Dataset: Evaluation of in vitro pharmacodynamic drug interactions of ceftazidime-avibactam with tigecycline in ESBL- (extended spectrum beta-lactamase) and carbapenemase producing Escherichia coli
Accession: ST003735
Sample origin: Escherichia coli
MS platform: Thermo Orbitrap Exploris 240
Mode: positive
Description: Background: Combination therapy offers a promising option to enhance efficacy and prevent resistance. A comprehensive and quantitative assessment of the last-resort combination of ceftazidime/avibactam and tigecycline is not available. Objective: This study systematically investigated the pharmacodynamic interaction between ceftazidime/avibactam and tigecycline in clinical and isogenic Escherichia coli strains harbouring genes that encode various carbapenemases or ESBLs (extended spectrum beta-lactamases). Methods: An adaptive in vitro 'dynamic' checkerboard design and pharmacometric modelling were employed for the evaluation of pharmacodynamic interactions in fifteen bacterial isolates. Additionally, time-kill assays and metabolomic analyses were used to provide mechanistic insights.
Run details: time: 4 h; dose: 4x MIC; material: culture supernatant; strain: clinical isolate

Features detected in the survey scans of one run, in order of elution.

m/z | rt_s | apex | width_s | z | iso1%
95.0602 | 717 | 6.6e5 | 7 | - | -
235.1188 | 718 | 4.7e6 | 9 | 1 | 11
175.1439 | 718 | 2.8e6 | 7 | 1 | 10
254.1267 | 718 | 9.4e5 | 9 | - | -
498.3031 | 720 | 1.0e6 | 5 | 1 | 17
414.2708 | 720 | 9.7e5 | 10 | 1 | 23
821.4247 | 720 | 6.8e5 | 14 | 1 | 49
412.2196 | 720 | 6.6e5 | 9 | - | -
469.2766 | 721 | 1.3e6 | 7 | 1 | 26
331.2336 | 721 | 9.8e5 | 7 | - | -
84.0805 | 721 | 9.3e5 | 4 | - | -
479.2245 | 721 | 8.3e5 | 31 | - | -
189.1596 | 722 | 6.6e6 | 7 | 1 | 11
90.0548 | 722 | 3.5e6 | 17 | - | -
72.0806 | 722 | 3.2e6 | 5 | - | -
84.0798 | 722 | 9.8e5 | 6 | - | -
268.1630 | 722 | 9.1e5 | 7 | 1 | 11
228.1705 | 722 | 7.4e5 | 11 | - | -
450.2455 | 722 | 6.4e5 | 6 | - | -
362.1556 | 722 | 4.9e6 | 6 | 1 | 17
491.3548 | 722 | 4.4e6 | 6 | 1 | 26
247.1785 | 722 | 3.9e6 | 6 | 1 | 9
129.1021 | 722 | 1.9e6 | 8 | 1 | 9
491.1980 | 722 | 7.3e5 | 6 | 1 | 25
61.5457 | 722 | 7.2e5 | 7 | - | -
84.0807 | 723 | 1.3e6 | 6 | - | -
84.0791 | 723 | 1.1e6 | 8 | - | -
72.0806 | 724 | 3.5e6 | 4 | - | -
643.3401 | 724 | 1.7e6 | 8 | 1 | 32
423.2236 | 725 | 1.2e6 | 8 | 1 | 28
341.2181 | 726 | 2.3e6 | 16 | - | -
259.0923 | 727 | 1.9e6 | 10 | 1 | 12
187.0712 | 727 | 7.2e5 | 7 | - | -
574.3187 | 727 | 6.2e5 | 7 | 1 | 28
86.0963 | 728 | 5.3e6 | 10 | - | -
226.0822 | 728 | 4.7e6 | 7 | 1 | 10
72.0806 | 728 | 3.2e6 | 5 | - | -
157.0800 | 728 | 1.8e6 | 6 | - | -
182.0923 | 728 | 1.0e6 | 7 | - | -
118.0861 | 729 | 4.6e6 | 26 | - | -
446.2607 | 729 | 1.3e6 | 18 | 1 | 26
303.2025 | 730 | 5.7e6 | 7 | 1 | 14
558.2514 | 732 | 9.7e5 | 6 | 1 | 22
497.2589 | 732 | 8.9e5 | 9 | - | -
136.5894 | 732 | 8.8e5 | 6 | - | -
316.1865 | 732 | 6.7e5 | 8 | 1 | 16
586.3189 | 732 | 6.2e5 | 8 | 1 | 27
314.1822 | 732 | 6.0e5 | 13 | 2 | 37
120.0654 | 733 | 3.1e6 | 24 | - | -
424.1826 | 733 | 7.4e5 | 9 | 1 | 25
528.2886 | 733 | 6.2e5 | 6 | 1 | 28
104.0705 | 733 | 2.6e6 | 14 | - | -
449.1877 | 733 | 9.3e5 | 6 | 1 | 23
317.2181 | 734 | 4.1e6 | 8 | 1 | 15
373.1716 | 734 | 1.3e6 | 6 | 1 | 12
328.1852 | 734 | 1.1e6 | 6 | 2 | 24
333.1920 | 734 | 6.7e5 | 6 | - | -
436.2080 | 735 | 2.9e6 | 10 | 2 | 35
274.1793 | 737 | 2.8e6 | 8 | 1 | 11
217.0818 | 737 | 1.8e6 | 7 | 1 | 11
274.1749 | 737 | 1.2e6 | 10 | 1 | 25
274.2480 | 737 | 9.6e5 | 8 | - | -
274.1241 | 737 | 8.6e5 | 8 | - | -
274.2026 | 737 | 7.9e5 | 7 | - | -
257.0745 | 737 | 6.8e5 | 7 | - | -
400.2300 | 738 | 3.8e6 | 8 | 1 | 20
234.1084 | 738 | 5.9e5 | 7 | - | -
547.3668 | 739 | 4.2e6 | 6 | 1 | 26
72.0794 | 739 | 1.1e6 | 8 | - | -
68.5472 | 739 | 8.8e5 | 8 | - | -
361.2191 | 739 | 7.1e5 | 7 | - | -
296.1687 | 740 | 6.5e5 | 8 | - | -
72.0807 | 741 | 3.6e6 | 41 | - | -
193.0817 | 741 | 1.2e6 | 6 | - | -
322.1870 | 742 | 5.9e6 | 7 | 1 | 15
695.3405 | 742 | 2.1e6 | 13 | 2 | 71
404.2024 | 742 | 1.1e6 | 7 | 1 | 22
561.7798 | 742 | 8.6e5 | 11 | - | -
359.1710 | 742 | 6.0e5 | 9 | 2 | 26
407.2286 | 743 | 4.7e6 | 7 | 1 | 18
170.0923 | 743 | 7.1e5 | 7 | - | -
86.0963 | 744 | 5.3e6 | 16 | - | -
365.1851 | 744 | 1.2e6 | 7 | 1 | 17
421.1861 | 744 | 1.0e6 | 7 | 1 | 19
442.2406 | 744 | 6.0e5 | 7 | - | -
102.0548 | 745 | 9.3e5 | 7 | - | -
343.2087 | 745 | 7.2e5 | 6 | - | -
525.7695 | 745 | 6.8e5 | 14 | 2 | 61
332.1449 | 745 | 5.9e5 | 6 | - | -
460.3127 | 746 | 3.5e6 | 8 | 1 | 22
120.0806 | 746 | 1.5e6 | 168 | - | -
767.4033 | 746 | 8.9e5 | 9 | 1 | 37
384.2058 | 746 | 6.6e5 | 7 | 2 | 45
306.1293 | 746 | 5.6e5 | 7 | - | -
176.0552 | 747 | 5.7e6 | 7 | 1 | 7
362.1555 | 747 | 3.9e6 | 7 | 1 | 15
241.0818 | 747 | 1.7e6 | 6 | 1 | 13
88.0392 | 747 | 1.5e6 | 7 | - | -
133.5841 | 747 | 1.3e6 | 9 | - | -
299.0846 | 747 | 8.9e5 | 7 | - | -
553.1983 | 747 | 8.3e5 | 5 | - | -
429.2452 | 747 | 6.7e5 | 11 | - | -
497.2589 | 747 | 1.8e6 | 12 | 2 | 47
542.2563 | 747 | 9.5e5 | 6 | - | -
226.1549 | 747 | 7.8e5 | 9 | 1 | 13
415.2188 | 747 | 6.6e5 | 9 | - | -
339.1789 | 747 | 5.8e5 | 7 | - | -
161.1283 | 748 | 9.7e5 | 6 | - | -
556.3196 | 748 | 7.7e5 | 7 | 1 | 32
84.0806 | 748 | 6.9e5 | 8 | - | -
278.6635 | 749 | 3.0e6 | 6 | 2 | 21
257.1425 | 749 | 9.7e5 | 6 | 2 | 16
431.1882 | 749 | 9.5e5 | 7 | - | -
449.1874 | 749 | 7.1e5 | 6 | - | -
227.1137 | 750 | 2.3e6 | 7 | 1 | 10
137.0910 | 750 | 1.9e6 | 6 | - | -
102.0548 | 750 | 9.0e5 | 50 | - | -
239.1137 | 750 | 6.6e5 | 7 | - | -
195.1232 | 750 | 6.0e5 | 8 | - | -
70.0638 | 750 | 5.7e5 | 8 | - | -
175.1188 | 751 | 3.8e6 | 6 | 1 | 6
294.1809 | 751 | 3.4e6 | 7 | 1 | 18
378.1505 | 751 | 2.7e6 | 7 | 1 | 15
273.1687 | 751 | 2.0e6 | 6 | - | -
191.0661 | 752 | 1.8e6 | 7 | - | -
147.1127 | 753 | 1.0e6 | 12 | - | -
382.1719 | 753 | 7.2e5 | 14 | - | -
355.1245 | 753 | 6.8e5 | 6 | - | -
420.2220 | 753 | 6.2e5 | 9 | 1 | 26
490.2509 | 753 | 5.7e5 | 16 | 1 | 22
228.1705 | 754 | 3.3e6 | 9 | 1 | 15
247.1785 | 754 | 2.0e6 | 8 | 1 | 14
562.2776 | 754 | 1.2e6 | 13 | 2 | 56
403.2297 | 754 | 9.3e5 | 7 | 1 | 20
129.1021 | 754 | 8.7e5 | 11 | - | -
217.0818 | 755 | 6.1e6 | 6 | 1 | 8
235.0924 | 755 | 3.1e6 | 6 | 1 | 8
517.7722 | 755 | 2.0e6 | 9 | 2 | 60
348.1398 | 755 | 1.2e6 | 6 | 1 | 15
72.0794 | 755 | 9.7e5 | 8 | - | -
84.0807 | 755 | 5.9e5 | 7 | - | -
404.2025 | 756 | 3.2e6 | 6 | 1 | 16
120.0654 | 756 | 2.8e6 | 39 | - | -
246.1727 | 756 | 1.3e6 | 10 | - | -
303.2023 | 756 | 9.1e5 | 16 | 1 | 16
360.1399 | 756 | 8.0e5 | 6 | - | -
90.0548 | 758 | 3.5e6 | 21 | - | -
547.2606 | 758 | 7.9e5 | 5 | 1 | 30
372.2240 | 759 | 2.9e6 | 10 | 1 | 16
192.0865 | 759 | 2.3e6 | 8 | - | -
373.1716 | 759 | 7.3e5 | 6 | - | -
198.0760 | 759 | 7.1e5 | 9 | - | -
334.1796 | 760 | 1.5e6 | 10 | 2 | 33
386.2397 | 760 | 7.8e5 | 7 | 1 | 22
415.2115 | 760 | 7.1e5 | 7 | - | -
314.1708 | 761 | 1.2e6 | 8 | 1 | 15
532.2671 | 761 | 1.1e6 | 8 | 2 | 46
519.2594 | 761 | 7.5e5 | 16 | - | -
384.1765 | 761 | 5.7e5 | 6 | - | -
395.2036 | 762 | 1.3e6 | 7 | 1 | 16
727.8880 | 762 | 8.7e5 | 15 | 2 | 67
157.1083 | 762 | 7.9e5 | 6 | - | -
270.1811 | 762 | 6.7e5 | 11 | - | -
245.1131 | 762 | 6.1e5 | 10 | - | -
425.2617 | 763 | 3.2e6 | 10 | 1 | 21
100.0756 | 763 | 8.8e5 | 137 | - | -
483.2432 | 763 | 8.4e5 | 17 | 2 | 66
325.1391 | 763 | 6.9e5 | 6 | - | -
456.7244 | 764 | 6.2e5 | 9 | 2 | 53
485.2351 | 764 | 6.2e5 | 11 | 2 | 39
247.1397 | 764 | 6.1e5 | 6 | - | -
375.2236 | 765 | 6.9e6 | 9 | 1 | 17
411.2236 | 765 | 5.3e6 | 7 | 1 | 20
386.1321 | 765 | 1.2e6 | 8 | - | -
171.1491 | 765 | 1.2e6 | 8 | 1 | 15
347.2287 | 765 | 8.3e5 | 8 | 1 | 16
122.5863 | 766 | 9.4e5 | 9 | - | -
329.1929 | 766 | 7.9e5 | 7 | - | -
227.1389 | 766 | 7.3e5 | 16 | 1 | 19
226.1549 | 767 | 5.6e6 | 6 | 1 | 14
150.0582 | 767 | 3.3e6 | 23 | - | -
245.1629 | 767 | 2.9e6 | 7 | 1 | 9
70.0638 | 767 | 1.6e6 | 7 | - | -
506.2451 | 767 | 1.0e6 | 6 | 1 | 30
625.8090 | 767 | 7.0e5 | 10 | 2 | 55
303.1119 | 768 | 8.3e5 | 6 | - | -
407.1956 | 769 | 2.5e6 | 7 | 1 | 16
235.0924 | 769 | 1.6e6 | 9 | - | -
415.2186 | 769 | 1.5e6 | 6 | 1 | 17
244.1141 | 769 | 5.7e5 | 4 | - | -
421.1862 | 770 | 2.1e6 | 6 | 1 | 19
267.1086 | 770 | 1.2e6 | 9 | 1 | 17
262.1395 | 770 | 6.8e5 | 6 | - | -
367.1974 | 771 | 1.6e6 | 6 | 1 | 16
532.2835 | 771 | 8.3e5 | 6 | 1 | 26
393.1802 | 771 | 6.1e5 | 6 | 1 | 23
590.7883 | 771 | 5.9e5 | 13 | 2 | 73
212.0665 | 771 | 7.1e5 | 7 | - | -
86.0963 | 772 | 5.0e6 | 15 | - | -
118.0861 | 774 | 4.3e6 | 6 | - | -
245.0767 | 774 | 1.2e6 | 6 | 1 | 9
258.1447 | 775 | 6.0e5 | 7 | - | -
386.2145 | 776 | 2.1e6 | 6 | 1 | 17
311.1236 | 776 | 1.8e6 | 6 | 1 | 17
374.2145 | 776 | 1.3e6 | 6 | 1 | 11
416.7479 | 776 | 7.4e5 | 8 | 2 | 30
310.1872 | 777 | 3.7e6 | 5 | 1 | 15
72.0806 | 777 | 3.2e6 | 7 | - | -
227.1137 | 777 | 1.1e6 | 7 | 1 | 9
278.1530 | 777 | 7.3e5 | 6 | - | -
285.2032 | 778 | 1.2e6 | 5 | 1 | 15
221.0767 | 778 | 7.4e5 | 7 | - | -
399.2382 | 780 | 2.3e6 | 9 | 1 | 20
364.1349 | 780 | 8.5e5 | 7 | - | -
523.3417 | 781 | 5.2e6 | 6 | 1 | 22
697.4528 | 781 | 2.1e6 | 5 | 1 | 26
130.0973 | 781 | 1.8e6 | 7 | - | -
355.2504 | 781 | 1.1e6 | 5 | - | -
112.0868 | 781 | 8.3e5 | 8 | - | -
180.1354 | 781 | 8.0e5 | 7 | - | -
371.2123 | 781 | 6.6e5 | 7 | - | -
70.0650 | 782 | 4.7e6 | 29 | 1 | 7
157.1083 | 782 | 2.0e6 | 7 | - | -
115.0865 | 782 | 1.1e6 | 12 | - | -
197.1007 | 782 | 1.1e6 | 8 | - | -
512.2934 | 782 | 7.0e5 | 7 | 1 | 24
175.1137 | 783 | 3.7e6 | 7 | 1 | 9
175.0876 | 783 | 1.9e6 | 6 | 1 | 8
175.1122 | 783 | 1.2e6 | 8 | - | -
175.1511 | 783 | 1.0e6 | 9 | - | -
175.1296 | 783 | 7.6e5 | 7 | - | -
171.1491 | 785 | 2.5e6 | 6 | 1 | 9
285.0844 | 786 | 1.9e6 | 8 | - | -
189.1728 | 786 | 6.5e5 | 6 | - | -
118.0861 | 787 | 4.8e6 | 28 | - | -
70.0650 | 787 | 4.4e6 | 13 | - | -
90.0548 | 787 | 3.5e6 | 21 | 1 | 4
72.0807 | 787 | 3.2e6 | 14 | - | -
104.0705 | 787 | 2.5e6 | 12 | 1 | 5
416.2251 | 787 | 7.6e5 | 11 | 1 | 22
401.2141 | 788 | 9.9e5 | 6 | 1 | 16
201.1107 | 788 | 7.3e5 | 6 | 2 | 25
416.1662 | 790 | 1.6e6 | 6 | 1 | 23
479.7239 | 790 | 8.6e5 | 6 | 2 | 47
239.1138 | 790 | 7.0e5 | 5 | - | -
372.2241 | 790 | 6.3e5 | 9 | 1 | 32
311.1731 | 791 | 9.4e5 | 5 | - | -
244.1654 | 792 | 6.6e6 | 18 | 1 | 12
303.1120 | 792 | 2.3e6 | 5 | 1 | 10
475.2619 | 792 | 6.2e5 | 7 | - | -
256.6450 | 793 | 6.2e5 | 8 | - | -
512.2822 | 794 | 1.3e6 | 8 | 1 | 15
114.1025 | 794 | 6.9e5 | 4 | - | -
346.2082 | 795 | 2.6e6 | 8 | 1 | 18
272.1715 | 795 | 2.3e6 | 19 | 1 | 16
157.1082 | 795 | 1.3e6 | 5 | - | -
797.4138 | 795 | 6.4e5 | 9 | - | -
213.0981 | 796 | 1.7e6 | 7 | 1 | 9
228.4167 | 796 | 7.5e5 | 11 | - | -
313.2092 | 796 | 5.9e5 | 6 | - | -
284.1715 | 796 | 5.7e5 | 21 | - | -
286.1507 | 797 | 8.5e5 | 6 | - | -
130.0662 | 797 | 8.1e5 | 7 | - | -
275.2074 | 797 | 6.3e5 | 10 | - | -
655.3398 | 797 | 6.1e5 | 12 | 1 | 26
153.1327 | 798 | 6.1e6 | 10 | - | -
269.1493 | 798 | 2.6e6 | 8 | 1 | 15
136.1062 | 798 | 1.9e6 | 9 | - | -
173.1283 | 798 | 1.8e6 | 12 | - | -
131.0831 | 798 | 9.3e5 | 9 | - | -
147.1164 | 798 | 5.2e6 | 9 | - | -
101.1072 | 798 | 1.4e6 | 9 | - | -
477.2704 | 798 | 6.5e5 | 8 | - | -
70.0650 | 799 | 3.4e6 | 4 | - | -
147.1376 | 799 | 1.7e6 | 11 | - | -
147.0894 | 799 | 1.5e6 | 8 | - | -
317.1928 | 799 | 9.6e5 | 8 | - | -
373.2078 | 799 | 7.3e5 | 7 | - | -
439.2182 | 800 | 4.0e6 | 7 | 1 | 24
358.2082 | 800 | 1.8e6 | 12 | 1 | 18
130.0888 | 800 | 1.4e6 | 8 | - | -
147.1187 | 800 | 1.3e6 | 10 | - | -
371.2320 | 800 | 1.2e6 | 13 | - | -
225.1265 | 801 | 4.9e6 | 13 | 1 | 14
542.2925 | 801 | 1.9e6 | 9 | 1 | 24
467.2244 | 801 | 5.6e5 | 7 | - | -
277.1391 | 802 | 2.7e6 | 7 | 1 | 16
290.1456 | 802 | 2.2e6 | 6 | 1 | 11
459.2671 | 802 | 6.9e5 | 8 | - | -
333.2129 | 803 | 6.1e6 | 8 | 1 | 17
396.2364 | 803 | 9.8e5 | 8 | 2 | 48
375.2235 | 804 | 5.4e6 | 6 | 1 | 15
490.2502 | 804 | 4.1e6 | 6 | 1 | 21
103.1228 | 804 | 2.9e6 | 6 | 1 | 6
507.2774 | 805 | 3.6e6 | 10 | 2 | 41
557.3035 | 805 | 3.0e6 | 8 | 1 | 36
695.3277 | 805 | 1.1e6 | 15 | 2 | 85
569.7772 | 805 | 9.5e5 | 11 | 2 | 55
388.2188 | 805 | 7.7e5 | 11 | - | -
376.2188 | 805 | 5.8e5 | 10 | - | -
331.2085 | 806 | 1.4e6 | 7 | 1 | 16
218.1498 | 807 | 2.5e6 | 7 | 1 | 13
515.2567 | 807 | 5.7e5 | 6 | 1 | 21
285.2031 | 808 | 4.2e6 | 7 | 1 | 12
494.3080 | 808 | 8.7e5 | 12 | - | -
662.3116 | 808 | 7.1e5 | 17 | 2 | 53
205.1182 | 808 | 6.8e5 | 6 | - | -
247.6578 | 808 | 6.6e5 | 8 | - | -
539.7724 | 808 | 6.2e5 | 9 | 2 | 45
445.2403 | 808 | 5.9e5 | 8 | 1 | 18
70.0650 | 809 | 3.6e6 | 8 | - | -
258.1447 | 809 | 9.5e5 | 6 | - | -
229.1182 | 809 | 6.8e5 | 6 | - | -
143.1052 | 809 | 6.6e5 | 6 | - | -
249.0452 | 810 | 2.0e6 | 6 | - | -
241.0310 | 810 | 9.9e5 | 6 | - | -
245.0381 | 810 | 8.9e5 | 6 | - | -
278.6510 | 810 | 7.2e5 | 8 | 2 | 28
247.1287 | 810 | 6.7e5 | 6 | - | -
72.0806 | 810 | 3.2e6 | 9 | - | -
150.0581 | 811 | 3.0e6 | 9 | - | -
304.1613 | 811 | 2.0e6 | 6 | 1 | 14
304.1744 | 811 | 8.6e5 | 7 | - | -
118.0861 | 813 | 4.1e6 | 18 | - | -
329.1929 | 813 | 5.7e5 | 7 | - | -
213.0981 | 815 | 6.5e6 | 6 | 1 | 9
555.2769 | 815 | 1.5e6 | 9 | 1 | 31
690.3120 | 815 | 1.2e6 | 12 | 2 | 66
251.1915 | 815 | 7.2e5 | 9 | 2 | 28
526.2433 | 815 | 6.6e5 | 11 | 2 | 67
290.1456 | 817 | 1.3e6 | 5 | 1 | 10
243.1087 | 817 | 1.2e6 | 8 | 1 | 11
501.3755 | 817 | 1.1e6 | 10 | 1 | 27
289.1868 | 817 | 8.9e5 | 9 | 1 | 14
397.2556 | 818 | 2.9e6 | 10 | 1 | 17
277.1392 | 818 | 1.9e6 | 6 | 1 | 12
427.7092 | 818 | 1.2e6 | 11 | 2 | 40
84.0806 | 819 | 2.3e6 | 8 | - | -
74.0599 | 820 | 1.0e6 | 7 | - | -
409.7525 | 820 | 8.2e5 | 7 | 2 | 35
267.1087 | 820 | 6.6e5 | 6 | - | -
281.1342 | 820 | 5.9e5 | 6 | - | -
150.0582 | 821 | 3.1e6 | 13 | - | -
72.0807 | 821 | 2.9e6 | 6 | - | -
360.1988 | 821 | 8.8e5 | 6 | 1 | 16
354.1770 | 821 | 8.6e5 | 7 | - | -
247.1533 | 821 | 8.0e5 | 6 | - | -
90.0548 | 821 | 3.1e6 | 16 | - | -
276.1554 | 821 | 2.1e6 | 6 | 1 | 11
507.7514 | 821 | 5.7e5 | 7 | 2 | 38
490.2505 | 824 | 2.4e6 | 6 | 1 | 23
117.0738 | 824 | 2.4e6 | 17 | 1 | 8
766.8697 | 824 | 6.1e5 | 13 | 2 | 81
72.0806 | 825 | 2.9e6 | 6 | - | -
129.1021 | 826 | 4.5e6 | 9 | - | -
262.1395 | 826 | 3.2e6 | 6 | 1 | 11
301.2232 | 826 | 2.5e6 | 16 | 1 | 17
258.1944 | 826 | 7.8e5 | 7 | 1 | 13
240.1706 | 826 | 7.4e5 | 7 | - | -
588.4072 | 828 | 3.2e6 | 8 | 1 | 28
74.0599 | 828 | 8.7e5 | 4 | - | -
294.7074 | 829 | 2.9e6 | 9 | 2 | 28
276.1742 | 830 | 9.1e5 | 9 | - | -
439.1952 | 830 | 6.6e5 | 7 | 2 | 37
526.2979 | 830 | 6.5e5 | 9 | 1 | 27
450.7119 | 830 | 5.9e5 | 7 | 2 | 48
577.7749 | 831 | 8.9e5 | 13 | 2 | 44
266.1661 | 831 | 6.0e5 | 7 | - | -
243.1087 | 832 | 2.1e6 | 6 | 1 | 9
86.0963 | 833 | 5.6e6 | 45 | - | -
118.0861 | 833 | 4.5e6 | 6 | - | -
90.0548 | 833 | 3.4e6 | 10 | - | -
150.0582 | 833 | 3.3e6 | 16 | - | -
120.0654 | 833 | 2.7e6 | 57 | - | -
277.1635 | 833 | 9.7e5 | 10 | 1 | 9
74.0599 | 833 | 9.5e5 | 11 | - | -
425.2617 | 833 | 4.1e6 | 11 | 1 | 18
512.2823 | 833 | 8.6e5 | 16 | - | -
213.1346 | 834 | 1.1e6 | 11 | - | -
256.6449 | 834 | 6.5e5 | 13 | - | -
425.2142 | 834 | 6.4e5 | 6 | - | -
390.2094 | 834 | 6.1e5 | 8 | - | -
690.3119 | 835 | 2.7e6 | 15 | 2 | 58
467.7058 | 835 | 7.0e5 | 8 | 2 | 45
240.1316 | 835 | 6.7e5 | 11 | - | -
436.1987 | 835 | 5.6e5 | 6 | 2 | 56
200.1393 | 836 | 2.2e6 | 8 | 1 | 10
219.1471 | 836 | 1.1e6 | 13 | 1 | 8
360.1988 | 837 | 1.4e6 | 7 | 1 | 13
72.0806 | 838 | 2.7e6 | 6 | - | -
479.2226 | 838 | 6.7e5 | 6 | 2 | 55
90.0548 | 839 | 2.8e6 | 4 | - | -
249.1637 | 840 | 4.9e6 | 16 | 1 | 3
201.1232 | 840 | 2.8e6 | 6 | 1 | 10
118.0861 | 842 | 4.2e6 | 14 | - | -
90.0548 | 842 | 3.0e6 | 6 | - | -
84.0807 | 842 | 1.8e6 | 18 | - | -
74.0599 | 842 | 9.7e5 | 3 | - | -
100.0756 | 842 | 8.6e5 | 222 | - | -
72.0806 | 843 | 3.1e6 | 6 | - | -
